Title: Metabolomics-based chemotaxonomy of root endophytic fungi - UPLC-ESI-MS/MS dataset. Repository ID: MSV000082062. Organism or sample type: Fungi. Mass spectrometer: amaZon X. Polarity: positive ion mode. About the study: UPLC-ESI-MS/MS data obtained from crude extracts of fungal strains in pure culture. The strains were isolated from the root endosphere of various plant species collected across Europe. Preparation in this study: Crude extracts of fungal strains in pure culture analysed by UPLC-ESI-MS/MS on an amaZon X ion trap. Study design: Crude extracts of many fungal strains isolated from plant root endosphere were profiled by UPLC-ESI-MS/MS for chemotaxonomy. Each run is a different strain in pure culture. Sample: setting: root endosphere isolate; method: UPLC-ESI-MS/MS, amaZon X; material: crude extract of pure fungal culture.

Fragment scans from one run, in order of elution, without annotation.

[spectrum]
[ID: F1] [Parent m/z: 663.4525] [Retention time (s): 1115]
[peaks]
[334.059,6]
[336.165,5]
[495.282,12]
[496.194,8]
[543.333,100]
[544.309,28]
[545.321,5]
[551.274,73]
[552.261,14]
[583.275,6]
[607.294,61]
[608.343,17]
[615.680,5]
[616.057,10]
[616.512,6]
[616.858,5]
[617.548,8]
[630.609,5]
[641.431,5]
[644.828,6]
[647.232,6]
[648.358,8]

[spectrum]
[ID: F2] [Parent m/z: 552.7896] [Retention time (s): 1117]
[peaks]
[361.867,100]
[422.944,12]
[455.196,30]
[472.096,11]
[473.274,69]
[474.230,17]
[475.740,12]
[490.681,14]
[490.965,15]
[491.265,12]
[491.928,11]
[492.365,14]
[493.270,14]
[494.661,11]
[495.021,19]
[500.091,16]
[507.194,17]
[521.051,11]
[522.666,14]
[523.275,17]
[523.774,18]
[534.255,15]

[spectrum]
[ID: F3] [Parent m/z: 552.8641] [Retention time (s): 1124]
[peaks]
[361.868,100]
[362.888,15]
[453.208,25]
[455.133,22]
[473.274,39]
[474.286,28]
[490.219,20]
[490.793,23]
[491.215,29]
[491.775,16]
[492.166,28]
[492.440,14]
[492.650,16]
[493.761,26]
[494.288,24]
[495.247,18]
[496.192,19]
[497.231,20]
[522.574,13]
[522.932,15]
[523.322,18]
[523.819,15]

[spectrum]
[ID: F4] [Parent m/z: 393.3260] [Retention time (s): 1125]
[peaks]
[171.118,12]
[184.991,11]
[197.085,10]
[199.081,15]
[211.069,15]
[212.114,11]
[249.018,16]
[251.150,12]
[263.061,12]
[265.148,10]
[267.110,35]
[268.167,100]
[269.174,41]
[291.153,13]
[323.203,15]
[334.043,25]
[335.218,33]
[348.162,14]
[361.348,17]
[375.184,14]
[376.338,32]
[377.220,14]

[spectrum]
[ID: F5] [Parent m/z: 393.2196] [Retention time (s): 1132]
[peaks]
[149.020,15]
[211.079,9]
[241.051,7]
[251.211,17]
[265.214,9]
[267.135,24]
[268.116,100]
[269.205,35]
[279.080,10]
[282.171,7]
[293.173,9]
[305.174,12]
[333.750,11]
[334.178,9]
[335.241,29]
[364.901,7]
[365.817,14]
[370.159,13]
[375.207,13]
[376.221,35]
[377.169,8]
[380.718,7]

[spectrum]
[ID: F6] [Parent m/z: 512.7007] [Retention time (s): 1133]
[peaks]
[338.171,43]
[434.266,76]
[453.133,43]
[453.866,49]
[455.163,92]
[464.363,56]
[473.180,58]
[486.315,84]
[487.206,52]
[487.762,80]
[488.965,48]
[490.907,49]
[491.199,79]
[491.529,74]
[492.986,94]
[494.720,64]
[495.048,46]
[495.684,78]
[504.786,100]
[505.880,73]
[506.597,61]
[507.041,58]

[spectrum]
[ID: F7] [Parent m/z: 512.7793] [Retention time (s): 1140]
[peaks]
[435.171,45]
[454.094,63]
[455.259,83]
[473.745,55]
[476.379,55]
[484.552,47]
[485.090,53]
[485.691,100]
[486.858,87]
[490.917,50]
[491.206,59]
[491.760,49]
[492.102,69]
[493.852,94]
[494.590,47]
[495.150,96]
[495.444,46]
[497.452,48]
[504.061,64]
[505.350,57]
[505.869,68]
[510.744,54]

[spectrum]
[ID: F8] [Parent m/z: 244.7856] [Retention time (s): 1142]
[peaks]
[120.030,28]
[136.119,14]
[142.053,22]
[159.960,10]
[168.897,18]
[171.007,17]
[172.970,100]
[175.928,7]
[183.865,9]
[185.119,11]
[186.195,65]
[187.037,15]
[192.854,9]
[201.075,13]
[202.772,31]
[204.022,15]
[209.115,19]
[215.211,26]
[219.179,21]
[221.917,16]
[225.026,9]
[234.897,15]

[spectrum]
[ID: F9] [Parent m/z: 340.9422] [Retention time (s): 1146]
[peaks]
[185.085,32]
[187.056,53]
[209.268,78]
[216.084,58]
[227.118,35]
[229.138,55]
[231.053,29]
[236.115,35]
[243.059,62]
[247.186,60]
[255.241,29]
[263.147,55]
[265.189,76]
[269.155,91]
[284.272,39]
[286.178,35]
[293.772,47]
[306.023,42]
[311.241,46]
[321.246,100]
[325.084,32]
[338.929,31]

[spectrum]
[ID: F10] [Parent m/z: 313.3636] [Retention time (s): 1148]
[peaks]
[109.078,93]
[122.988,62]
[137.106,100]
[138.929,25]
[173.148,71]
[187.180,34]
[197.053,20]
[202.803,27]
[205.147,36]
[210.991,33]
[213.116,35]
[239.187,31]
[239.835,37]
[245.053,20]
[253.084,60]
[257.225,22]
[268.985,33]
[269.152,24]
[290.835,26]
[294.199,25]
[296.990,20]
[310.804,24]

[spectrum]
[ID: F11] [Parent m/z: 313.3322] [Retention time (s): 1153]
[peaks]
[111.075,16]
[121.053,40]
[123.021,28]
[132.957,25]
[137.116,25]
[141.001,55]
[147.083,17]
[149.029,34]
[179.022,36]
[201.210,39]
[219.178,24]
[226.960,41]
[230.209,14]
[236.147,15]
[239.202,65]
[252.022,17]
[256.993,100]
[257.302,57]
[283.793,44]
[292.022,26]
[294.303,57]
[295.144,49]

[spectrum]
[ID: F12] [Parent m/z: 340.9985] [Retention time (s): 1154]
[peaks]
[107.109,39]
[109.132,53]
[147.084,33]
[149.075,55]
[195.085,31]
[237.084,36]
[243.147,35]
[247.295,57]
[259.022,41]
[265.169,57]
[271.244,38]
[283.161,41]
[285.314,36]
[294.985,35]
[295.678,28]
[317.654,46]
[320.918,75]
[322.183,50]
[323.179,100]
[324.251,46]
[325.897,36]
[333.803,45]

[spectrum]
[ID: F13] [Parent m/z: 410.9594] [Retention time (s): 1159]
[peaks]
[163.191,20]
[187.053,33]
[195.090,20]
[205.241,17]
[227.172,25]
[267.061,24]
[268.210,25]
[269.175,100]
[283.101,37]
[284.086,22]
[285.239,59]
[307.834,18]
[336.272,19]
[336.711,20]
[339.179,19]
[344.057,22]
[353.256,26]
[354.283,36]
[383.274,20]
[391.301,19]
[393.228,81]
[397.174,18]

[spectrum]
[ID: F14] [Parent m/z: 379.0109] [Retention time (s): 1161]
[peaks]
[129.049,44]
[133.076,31]
[144.955,28]
[159.066,62]
[160.042,27]
[171.071,38]
[185.111,71]
[228.022,29]
[237.079,26]
[239.095,52]
[240.209,37]
[253.155,94]
[283.334,32]
[293.085,51]
[295.134,100]
[300.741,79]
[309.242,37]
[333.101,27]
[334.105,74]
[337.210,38]
[350.878,64]
[358.120,44]
